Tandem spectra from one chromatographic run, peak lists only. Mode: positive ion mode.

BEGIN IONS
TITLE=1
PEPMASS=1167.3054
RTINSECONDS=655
167.0404 49
224.0592 84
225.0230 58
237.0781 162
239.0758 110
297.0792 58
299.0608 189
300.0580 57
301.0460 64
301.0723 59
355.0699 197
356.0754 281
357.0577 149
358.0661 89
359.0238 114
359.0749 78
360.0187 52
361.0311 76
371.0947 122
372.1085 158
373.0840 174
415.0333 51
429.0871 199
430.0548 81
430.0916 83
431.0672 54
433.0711 72
446.1118 50
503.1111 47
504.0912 46
543.1146 107
1095.1897 53
1165.0408 45
1165.1732 131
1165.2996 863
1167.3051 999
END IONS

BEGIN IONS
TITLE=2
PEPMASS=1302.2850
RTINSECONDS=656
158.0227 41
226.9592 47
299.0555 54
468.1101 47
541.1137 83
669.1401 46
670.1355 77
1094.2979 53
1121.3032 48
1165.0553 51
1165.3064 999
1165.8942 45
1166.1511 110
1166.3047 981
1167.1102 96
1167.3047 904
1167.7847 55
1167.9395 53
1168.1243 64
1168.3033 670
1168.9502 64
1169.3063 384
1170.3004 146
1171.2528 41
1171.3113 89
END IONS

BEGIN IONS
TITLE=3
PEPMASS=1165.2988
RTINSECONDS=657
167.0554 133
225.0444 165
237.0757 670
238.0817 158
239.0526 95
239.0977 210
240.0785 115
240.1041 97
295.0971 117
297.0839 112
299.0649 418
300.0649 265
301.0562 284
355.0664 999
356.0757 134
357.0641 305
358.0677 97
359.0271 469
360.0285 313
371.0974 479
372.0958 321
373.0720 342
429.0784 436
430.0881 294
431.0821 152
432.0864 135
445.1246 150
447.1127 160
543.1050 108
596.1268 143
1093.2599 149
1094.2489 160
1094.2969 136
1095.2581 128
1096.2781 98
1165.2916 939
END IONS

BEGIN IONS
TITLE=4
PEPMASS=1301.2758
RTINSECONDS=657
156.9837 56
158.9577 57
226.9502 113
542.1190 40
543.1013 43
597.1132 37
669.1639 69
670.1363 59
760.5701 34
1094.3029 36
1164.9851 40
1165.0797 56
1165.2972 999
1166.3054 869
1166.4282 38
1167.0632 49
1167.1818 195
1167.3047 884
1168.0741 40
1168.3030 628
1169.2723 215
1169.3135 211
1170.2900 120
1170.3553 51
END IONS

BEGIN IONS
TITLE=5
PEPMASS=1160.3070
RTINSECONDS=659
223.0699 100
225.0420 112
237.0770 580
238.0813 134
239.0967 238
285.0090 68
299.0609 393
300.0598 157
355.0678 999
356.0647 332
357.0662 122
359.0299 345
360.0253 122
361.0266 97
371.0971 556
372.0969 120
373.0766 231
374.0758 94
415.0384 118
429.0837 421
430.0876 223
431.0893 109
445.1149 194
446.0941 90
503.1195 87
541.1255 124
542.1268 127
543.1148 69
595.1237 121
597.1098 73
1091.2714 130
1092.2576 128
1093.2716 142
1094.2413 69
1094.2874 100
1095.2505 69
END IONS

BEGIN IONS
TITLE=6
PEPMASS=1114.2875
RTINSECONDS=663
149.0430 63
167.0576 478
221.0843 118
225.0414 432
226.0422 82
239.0957 777
240.1000 133
241.0888 114
284.9980 99
295.0864 94
297.0542 94
297.0756 74
299.0095 172
299.0570 684
300.0629 258
301.0531 115
302.0645 82
313.1033 97
355.0705 999
356.0286 113
356.0621 250
357.0272 71
357.0703 214
359.0233 410
360.0254 216
361.0206 153
371.1021 228
372.1017 71
373.0783 135
415.0368 340
418.9904 118
429.0827 422
430.0800 302
431.1001 92
505.1113 108
577.1297 68
END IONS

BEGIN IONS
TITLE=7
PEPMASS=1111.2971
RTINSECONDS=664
167.0573 362
168.0518 83
225.0140 92
225.0428 365
226.9360 96
239.0974 824
240.0301 80
240.0836 171
240.1000 210
241.0942 228
281.0584 88
285.0203 124
299.0602 461
300.0528 141
301.0579 87
313.1168 113
343.0113 153
355.0242 200
355.0699 999
355.9970 80
356.0697 460
357.0497 215
358.9808 76
359.0199 347
360.0136 197
361.0350 121
371.0979 142
373.0816 194
374.0671 103
415.0376 177
416.0342 84
429.0864 463
430.0807 188
431.0813 109
489.0505 104
503.1068 91
END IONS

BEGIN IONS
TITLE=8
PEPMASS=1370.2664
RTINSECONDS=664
151.0036 39
158.9659 204
226.9523 999
448.0598 41
541.1080 99
542.0977 36
596.0797 45
615.0934 51
669.1561 51
670.1456 41
743.1690 43
744.1603 38
1165.2319 46
1165.3176 142
1166.3059 193
1167.2510 61
1167.3112 175
1168.3081 71
1169.2966 55
1170.2385 43
END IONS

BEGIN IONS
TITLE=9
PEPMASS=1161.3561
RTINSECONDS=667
167.0611 116
223.0674 125
225.0461 81
237.0825 811
238.0815 176
239.0969 300
285.0077 74
295.1105 85
297.0844 125
299.0628 572
300.0649 132
301.0579 74
311.1038 65
355.0704 999
356.0684 290
357.0665 156
358.0583 94
359.0336 287
360.0219 171
371.0413 116
371.1007 377
372.1056 167
373.0856 164
374.0970 75
375.0768 112
415.0472 75
429.0927 343
430.0872 230
431.0866 150
432.0862 83
433.0941 52
445.1161 215
446.1301 91
447.1109 93
503.1011 67
542.1271 60
END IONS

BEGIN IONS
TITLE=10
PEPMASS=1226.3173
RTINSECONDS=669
224.0630 37
239.0873 72
240.0986 35
286.9950 35
299.0649 161
300.0440 55
301.0530 86
355.0676 187
356.0116 46
356.0680 116
357.0710 184
358.9932 40
359.0628 35
360.0366 74
361.0111 73
371.0978 197
372.0882 69
373.0933 97
374.0834 66
375.0887 69
429.0842 148
430.0579 43
430.0952 66
431.0906 61
445.1197 81
446.0721 74
447.0599 42
447.1178 43
450.0894 38
504.0975 46
541.0420 42
1091.2168 37
1092.2856 43
1166.2839 50
1167.3253 43
1226.3124 999
END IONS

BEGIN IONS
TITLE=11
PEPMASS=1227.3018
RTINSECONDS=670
169.0513 25
223.0592 26
225.0634 26
239.1002 60
240.0955 29
298.0800 33
299.0640 61
300.0561 54
301.0639 45
355.0705 97
356.0720 69
357.0599 50
358.0692 60
359.0386 33
360.0359 40
361.0287 70
371.0992 66
372.0966 50
373.0845 76
374.1122 55
375.0755 25
429.0826 62
430.0905 54
431.0861 48
432.0824 37
445.0959 45
446.1031 25
447.0795 44
447.1204 25
448.1224 35
503.1035 25
1093.2844 38
1165.3101 33
1166.3021 24
1225.3087 883
1227.3014 999
END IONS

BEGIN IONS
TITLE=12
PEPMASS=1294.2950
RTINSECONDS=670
285.0418 147
359.0493 177
467.1024 262
468.0946 167
469.1048 117
541.0165 54
541.1188 999
542.0482 70
542.1191 465
543.0511 63
543.1171 267
544.1162 143
581.1154 57
615.1400 268
616.1354 178
617.1384 131
655.1328 147
656.0927 48
656.1353 68
729.0400 52
729.1443 286
730.1488 219
731.1516 158
803.1827 78
804.1685 49
805.1551 50
1225.3131 296
1226.3082 260
1227.3108 298
1228.2971 248
1229.3173 132
1230.2783 48
1247.2607 51
1248.2833 79
1249.2744 46
1250.2969 68
END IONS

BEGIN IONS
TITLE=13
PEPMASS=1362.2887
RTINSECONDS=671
160.9536 52
433.0487 67
467.0860 61
541.1241 129
542.1105 63
615.1315 54
729.1623 148
731.1223 58
1225.0283 59
1225.1080 98
1225.2927 828
1226.0548 50
1226.3046 999
1227.0414 48
1227.1259 89
1227.2406 428
1227.3077 813
1228.1217 59
1228.2043 151
1228.3093 632
1229.1698 68
1229.3125 429
1230.2456 106
1230.3445 112
1231.2653 78
1247.1572 63
1359.2748 46
END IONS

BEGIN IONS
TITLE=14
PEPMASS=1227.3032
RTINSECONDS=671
132.0988 21
167.0555 24
223.0674 23
239.1023 22
299.0651 55
300.0658 36
301.0636 24
355.0690 137
356.0738 98
357.0705 67
358.0688 33
359.0306 40
360.0255 34
361.0269 22
371.0984 73
372.1036 62
373.0921 72
374.0953 31
429.0802 41
430.0891 40
431.0760 27
432.0866 32
445.1115 21
446.1187 28
447.1290 35
448.1083 18
504.1005 18
1225.0435 48
1225.3029 863
1227.3115 999
END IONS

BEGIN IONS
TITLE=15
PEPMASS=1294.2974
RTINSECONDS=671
211.0215 38
285.0336 154
359.0530 176
361.0556 51
467.1015 329
468.0994 103
469.1011 86
541.1226 999
542.1230 532
543.1206 329
544.1196 106
545.1113 44
581.1077 43
615.1383 273
616.1336 149
617.1351 77
655.1338 104
656.1468 39
657.1447 42
689.1555 60
690.1662 40
729.1566 313
730.1501 190
731.1507 195
732.1369 55
803.1708 86
804.1690 57
805.1703 46
1225.3027 296
1226.3101 342
1227.3174 308
1228.3059 232
1229.3014 117
1230.3000 67
1248.3058 57
1249.2819 46
END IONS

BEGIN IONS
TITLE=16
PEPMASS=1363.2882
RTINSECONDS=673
359.0614 59
467.0945 74
468.1070 54
541.1087 219
542.0337 50
542.1270 97
543.1123 55
545.1101 48
615.1451 138
616.1157 44
616.1514 61
617.1656 47
655.1206 53
689.0001 46
729.1363 50
730.1178 82
730.1827 61
731.1557 65
1225.2290 258
1225.3004 813
1226.1375 86
1226.3160 999
1227.0701 78
1227.3087 874
1228.0712 130
1228.3048 804
1229.1554 51
1229.2933 355
1230.1055 61
1230.2889 136
1231.3162 111
1248.2644 48
1360.3430 45
END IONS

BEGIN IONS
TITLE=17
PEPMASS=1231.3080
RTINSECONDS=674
132.1099 21
223.0717 54
224.0548 20
298.9785 28
300.0675 27
355.0752 28
449.1120 27
467.1119 47
541.0259 28
541.1108 67
542.1226 28
543.1274 25
595.1371 31
669.1437 58
1165.2371 50
1165.3231 70
1166.2559 62
1166.3262 43
1167.2594 25
1167.3051 26
1168.3071 38
1226.1663 25
1226.3036 277
1226.9958 22
1227.0541 29
1227.3112 706
1227.8468 37
1228.0406 40
1228.0898 72
1228.3082 999
1229.0980 51
1229.3167 755
1231.3101 204
END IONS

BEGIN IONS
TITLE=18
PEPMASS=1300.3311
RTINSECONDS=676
223.0671 50
239.0863 63
299.0582 207
300.0584 112
355.0703 281
356.0636 134
357.0634 113
359.0334 90
360.0291 74
361.0197 56
371.0990 171
372.0937 165
373.0896 160
374.1008 68
375.0844 92
429.0850 186
430.0945 113
431.0926 108
445.1251 110
446.1079 48
447.1133 69
448.1131 48
469.0917 67
541.1184 141
542.1271 63
543.1224 102
544.1480 50
731.1475 50
1227.3075 89
1228.2186 49
1228.2836 102
1228.3479 77
1229.3019 115
1230.2800 107
1231.2882 64
1300.3336 999
END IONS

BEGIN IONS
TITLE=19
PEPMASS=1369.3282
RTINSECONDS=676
285.0297 53
359.0598 243
360.0590 133
361.0531 68
433.0714 129
467.1026 399
468.0990 135
469.0925 74
540.9772 63
541.1255 999
542.1239 415
543.1166 376
544.1214 132
615.1377 317
616.1435 145
617.1373 145
618.1257 70
689.1466 60
690.1597 60
729.1511 93
803.1732 177
804.1754 192
805.1263 53
805.1737 74
806.1655 79
807.1688 70
877.1998 60
1299.3466 128
1300.3229 166
1301.2526 88
1301.3402 228
1302.3374 177
1303.3458 134
1304.2971 104
1322.2939 67
1324.3175 77
END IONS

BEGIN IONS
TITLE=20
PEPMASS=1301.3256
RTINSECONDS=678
167.0526 36
223.0630 19
239.0947 27
297.0914 23
299.0672 54
300.0703 38
301.0092 20
301.0684 16
355.0688 129
356.0719 87
357.0581 131
358.0682 29
359.0197 55
359.0681 16
361.0318 32
362.0140 22
371.0981 103
372.1049 60
373.0987 97
374.0889 23
375.0680 19
375.1001 31
429.0894 75
430.0909 79
431.0741 35
432.0810 21
433.0846 19
445.1090 46
446.1211 35
447.1186 47
448.1219 20
504.1083 28
1298.9739 42
1299.1155 39
1299.3342 684
1301.3258 999
END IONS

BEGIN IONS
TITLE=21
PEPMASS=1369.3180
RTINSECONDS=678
285.0375 104
359.0522 336
360.0627 129
433.0768 95
467.0365 58
467.1003 249
468.1081 90
469.0940 121
541.1189 999
542.1182 479
543.1155 264
544.1215 120
545.1114 68
615.1318 277
616.0699 49
616.1248 161
617.1386 144
618.1313 50
689.1507 69
729.1458 91
730.1469 74
803.1727 181
804.1768 215
805.1672 85
806.1644 67
877.1891 88
1299.3396 161
1300.2191 52
1300.3253 301
1301.3397 241
1302.3156 217
1303.3154 136
1304.3271 61
1322.3171 64
1323.3057 101
1324.3213 54
END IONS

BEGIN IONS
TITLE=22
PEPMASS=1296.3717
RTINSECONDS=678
167.0568 76
223.0648 114
225.0428 131
239.0969 290
240.0953 137
285.0194 102
295.0991 105
297.0841 214
299.0103 85
299.0610 442
300.0592 168
301.0636 89
355.0660 964
356.0685 383
357.0669 284
359.0327 224
360.0056 76
360.0323 96
361.0261 98
371.1012 999
372.0999 398
373.0830 251
374.0823 140
416.0341 87
429.0887 702
430.0780 265
431.0835 270
445.1145 460
446.1186 148
447.0721 82
447.1101 182
503.1036 139
541.1188 210
543.1193 76
729.1326 82
1228.3146 118
END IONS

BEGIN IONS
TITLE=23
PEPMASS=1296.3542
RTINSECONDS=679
167.0558 61
223.0595 85
225.0506 95
239.0946 181
285.0020 92
297.0812 110
299.0597 525
300.0490 144
301.0515 66
355.0003 87
355.0650 706
356.0688 414
357.0639 221
358.0599 50
358.9829 67
359.0264 338
360.0270 108
371.0980 999
372.0939 201
373.0827 226
374.0771 73
375.0693 53
415.0261 54
429.0830 429
430.0887 174
431.0274 55
431.0832 199
445.1193 270
446.1210 179
447.1114 138
467.0918 57
503.1051 145
504.1004 115
505.0902 55
541.1218 69
542.1018 51
END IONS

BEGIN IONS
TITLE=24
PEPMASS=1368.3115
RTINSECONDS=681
285.0320 56
359.0562 304
360.0486 140
361.0429 46
433.0700 147
467.0977 313
468.1026 123
469.0988 102
541.1151 999
541.9986 49
542.1157 390
543.1101 332
544.1016 67
615.1331 303
616.0683 60
616.1353 175
617.1411 130
618.1286 66
729.1504 78
730.1465 41
803.0823 54
803.1631 181
804.1650 129
805.1663 92
1299.3182 135
1299.3367 128
1300.2157 72
1300.3279 273
1301.3209 229
1302.3250 204
1303.2935 123
1304.3334 67
1321.2933 43
1322.3118 40
1323.2310 44
1323.3016 68
END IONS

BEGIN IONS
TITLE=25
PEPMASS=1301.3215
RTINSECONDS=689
223.0685 29
239.0909 27
281.0517 19
297.0728 19
299.0607 63
300.0713 36
301.0711 19
355.0692 140
356.0624 61
357.0656 93
358.0652 39
359.0138 39
360.0234 22
361.0247 32
371.0966 72
372.0821 60
373.0910 64
374.0937 47
375.0902 33
415.0250 31
429.0859 68
430.0786 27
431.0906 55
432.0820 26
433.0817 18
445.0903 28
446.1090 27
447.1252 25
503.1102 27
504.1017 23
505.0909 19
1298.9595 35
1299.0240 21
1299.0952 30
1299.3223 773
1301.3231 999
END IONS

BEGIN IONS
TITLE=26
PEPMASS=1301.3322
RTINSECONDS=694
223.0647 68
225.0649 59
297.1015 53
299.0264 67
299.0615 128
300.0311 72
300.0686 77
301.0625 92
355.0662 181
356.0424 77
356.0714 122
357.0693 125
359.0364 81
361.0226 120
371.0445 52
371.0963 163
372.0991 159
373.0974 126
374.0658 76
374.1044 74
375.0755 72
429.0835 113
430.0874 73
431.0875 104
432.0822 57
445.1076 63
445.1384 77
447.1024 57
448.1109 90
503.1001 57
542.1384 51
1166.2838 55
1167.3068 73
1299.2094 170
1299.3346 999
1301.3262 933
END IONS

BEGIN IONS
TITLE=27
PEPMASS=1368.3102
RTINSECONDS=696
285.0401 99
359.0556 325
360.0542 122
361.0564 68
433.0779 163
434.0815 72
467.0983 353
468.0989 63
469.0947 63
541.1171 999
542.1232 359
543.1140 425
544.1081 124
545.1239 57
581.1089 85
615.1270 335
616.1327 195
617.1401 86
655.1281 64
690.1591 74
803.1279 164
803.1691 308
804.1648 102
804.1937 118
805.1670 139
878.1796 63
1299.2129 88
1299.3040 159
1300.3308 229
1301.3303 366
1302.3182 227
1303.3374 147
1304.3040 62
1322.3062 73
1323.2546 67
1324.3033 69
END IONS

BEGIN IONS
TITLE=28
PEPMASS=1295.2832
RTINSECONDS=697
284.9973 177
296.1057 104
297.0852 126
299.0587 458
355.0675 999
356.0600 171
357.0703 133
359.0331 308
360.0424 104
371.0983 790
372.1005 319
373.0792 323
429.0851 493
430.0762 137
431.0929 183
445.1170 358
446.1142 192
447.1214 127
467.0959 239
468.0974 222
503.1162 135
541.1135 539
542.1147 330
543.1192 330
544.1117 130
615.1376 297
616.1305 228
729.1511 171
730.1574 138
731.1558 112
1225.2867 162
1226.2861 179
1227.2778 165
1227.3254 256
1229.2517 108
1229.3260 149
END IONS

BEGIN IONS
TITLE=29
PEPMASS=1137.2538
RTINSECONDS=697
225.0404 77
225.9916 66
239.0961 58
285.0064 63
297.0674 80
300.0566 103
301.0155 69
301.0612 55
355.0733 233
356.0753 64
357.0630 170
358.0582 99
359.0114 132
359.0548 88
360.0391 88
362.0313 62
371.0778 70
371.1064 61
372.0895 60
373.0887 113
374.0998 81
417.0175 62
429.0979 79
430.0425 78
431.0779 103
432.0721 76
445.1215 68
447.1078 81
448.1022 63
563.1403 57
1134.9600 56
1135.0778 82
1135.2507 999
1137.2568 741
END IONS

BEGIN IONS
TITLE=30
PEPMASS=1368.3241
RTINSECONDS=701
210.9844 75
226.9616 80
285.0311 186
359.0039 158
359.0558 295
360.0601 134
361.0486 165
377.0665 91
433.0764 228
467.1034 328
468.1067 146
541.1134 999
542.1197 712
543.1201 309
544.1187 158
615.1284 240
616.1361 226
617.1375 150
655.1440 94
689.1563 128
690.1508 69
729.1512 140
803.1689 221
804.1719 155
805.1568 91
806.1644 155
807.1473 69
879.1962 85
1229.2917 115
1299.3373 187
1300.3298 312
1301.3209 311
1302.3297 231
1303.3331 171
1321.3408 72
1324.3708 78
END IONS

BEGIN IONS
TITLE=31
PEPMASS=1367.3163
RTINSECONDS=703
285.0083 67
285.0382 72
359.0521 276
360.0513 140
430.0845 59
433.0455 104
467.0954 297
468.0950 132
469.0921 111
541.0129 74
541.1221 999
542.1212 379
543.1128 226
544.1075 128
545.1169 72
615.1415 283
616.1417 183
617.1495 83
730.1498 70
803.0818 72
803.1478 196
804.0794 65
804.1639 170
805.1714 107
806.1719 55
1230.3302 59
1299.2118 78
1299.3236 186
1300.3304 207
1301.3373 189
1302.2688 65
1302.3479 138
1303.2949 87
1303.3617 149
1321.2954 57
1323.3397 65
END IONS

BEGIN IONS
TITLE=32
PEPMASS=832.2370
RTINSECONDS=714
149.0466 118
167.0566 337
221.0882 88
223.0674 130
225.0433 244
226.0447 79
226.9514 83
239.0958 858
240.0997 168
241.0926 64
268.9769 68
281.0475 131
285.0120 137
295.1101 83
299.0594 868
300.0602 241
301.0627 194
313.1208 54
344.9693 94
355.0670 999
356.0670 367
357.0675 215
359.0276 357
360.0255 129
373.0780 160
374.0872 91
414.9683 70
415.0269 200
416.0375 103
417.0415 74
418.9849 101
419.9883 83
429.0732 89
430.0857 66
431.0862 57
434.0366 58
END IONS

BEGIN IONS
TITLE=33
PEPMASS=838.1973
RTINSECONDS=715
150.0368 49
167.0589 148
170.0593 48
225.0480 110
226.9530 467
239.0967 196
240.0668 58
240.0926 183
241.0876 87
242.0886 55
299.0618 126
300.0536 158
301.0560 128
304.0083 61
314.1294 47
354.9564 45
355.0681 101
356.0664 145
357.0672 180
359.0444 74
361.0225 55
362.0197 64
362.9219 175
371.0684 50
375.0750 51
417.0358 73
420.9933 45
430.9211 55
431.0962 53
492.0369 46
838.1891 999
END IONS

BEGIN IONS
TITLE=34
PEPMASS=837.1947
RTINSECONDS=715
159.9734 46
167.0592 303
168.0585 56
169.0568 53
225.0471 90
226.9536 282
227.0328 60
239.0942 395
240.0993 81
241.0738 51
294.9439 68
299.0625 260
300.0657 139
301.0509 141
302.0561 72
344.9661 72
345.9637 51
346.9745 51
355.0706 312
356.0707 211
357.0657 183
358.0638 100
359.0418 94
360.0266 88
362.0210 48
362.9267 91
373.0846 47
415.0421 51
416.0515 74
417.0335 104
418.9861 70
419.9927 48
429.0936 53
430.9111 118
431.0736 57
837.1943 999
END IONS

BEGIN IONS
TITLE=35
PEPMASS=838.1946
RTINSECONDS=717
158.9645 124
162.0478 63
167.0614 143
168.0687 56
225.0495 76
226.9473 419
227.0403 43
227.9531 53
239.0356 50
239.0923 193
240.0985 68
241.0885 129
254.9813 42
294.9416 61
299.0557 168
300.0610 173
301.0527 109
302.0650 78
344.9762 63
355.0703 159
356.0820 99
357.0689 136
358.0378 48
358.0698 69
359.0356 44
360.0293 78
361.0243 103
362.0286 44
362.8699 42
362.9080 63
362.9308 74
375.0743 42
417.0274 74
418.0360 45
430.9298 58
838.1989 999
END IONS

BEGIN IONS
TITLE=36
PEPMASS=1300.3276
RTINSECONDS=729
132.9921 23
158.9549 42
173.0361 23
226.9019 22
226.9510 173
227.9575 26
243.9365 23
284.8884 22
294.9385 50
296.9772 21
298.0872 40
299.0559 35
300.0259 24
300.0608 38
355.0648 39
356.0686 44
358.0380 28
359.0449 24
361.0070 25
371.0990 91
372.1038 27
379.9168 27
394.7471 26
430.0862 26
430.9139 40
431.0869 22
488.8701 29
498.8958 25
583.8859 24
608.8448 23
625.8484 24
651.8460 26
692.8347 24
715.7655 23
787.8215 23
1300.3271 999
END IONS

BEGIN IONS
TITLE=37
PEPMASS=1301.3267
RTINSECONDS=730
135.0029 14
158.9680 74
200.9390 21
216.9228 20
220.8989 18
226.9486 170
294.9141 26
294.9434 45
299.0714 14
300.9878 16
311.9290 16
355.0730 21
362.9114 19
364.8604 14
373.0820 19
375.0815 16
421.8939 14
431.0882 19
498.8959 23
566.8718 15
625.8544 19
651.8713 17
692.8162 17
760.8269 28
770.8609 16
821.8438 19
828.8046 18
831.6808 14
902.4572 14
1114.3677 14
1298.8365 14
1298.9562 20
1299.0736 35
1299.3241 674
1301.3279 999
END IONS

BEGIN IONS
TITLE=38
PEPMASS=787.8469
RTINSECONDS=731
109.1064 72
117.0793 41
120.9690 118
158.9656 245
163.9710 56
164.0100 283
173.1356 51
174.9568 51
184.0738 374
200.9593 91
216.9272 54
226.8889 41
226.9505 999
227.9604 67
243.9396 227
294.9185 81
294.9419 88
310.9151 46
311.9138 70
336.9304 45
362.9241 171
379.9150 126
380.9159 53
415.2267 52
430.9109 89
447.9003 57
464.8882 51
487.2281 88
623.4799 93
624.5089 44
645.4849 452
646.4834 202
743.4487 111
744.4649 94
784.4664 61
785.1661 49
END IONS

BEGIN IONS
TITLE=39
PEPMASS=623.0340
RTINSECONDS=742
246.9130 45
247.9338 64
269.9404 96
274.9329 54
287.9573 68
289.9421 79
290.9285 64
291.8978 38
291.9305 53
309.9578 49
311.9435 68
329.9565 97
330.9510 43
331.9544 152
333.9365 46
351.9558 95
352.9464 71
353.9547 79
373.9644 69
391.9553 39
393.9712 370
395.9761 49
411.9889 40
413.9774 171
415.9700 161
455.9854 288
457.9742 66
475.9887 248
477.9894 427
478.9908 68
494.0074 59
539.8761 54
539.9085 78
540.0075 999
541.0136 122
558.0125 337
END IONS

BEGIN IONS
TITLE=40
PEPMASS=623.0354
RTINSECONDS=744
125.9923 59
204.9816 51
245.9371 73
269.9433 66
274.9283 46
287.9435 48
289.9387 52
290.9205 41
291.9314 44
311.9406 43
329.9577 53
331.9501 133
333.9500 56
349.9657 67
351.9629 186
353.9370 61
354.9411 54
371.9604 44
373.9692 79
393.9713 304
395.9655 57
411.9894 47
413.9768 176
415.9705 165
455.8814 46
455.9870 153
457.9738 75
475.9956 318
477.9856 415
478.9895 71
540.0052 999
541.0103 178
557.9315 41
558.0187 350
559.0120 57
623.0334 958
END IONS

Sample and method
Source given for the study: animalia
MS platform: maXis
Preparation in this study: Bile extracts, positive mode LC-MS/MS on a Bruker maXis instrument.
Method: positive mode LC-MS/MS, maXis
Material: bile
Title: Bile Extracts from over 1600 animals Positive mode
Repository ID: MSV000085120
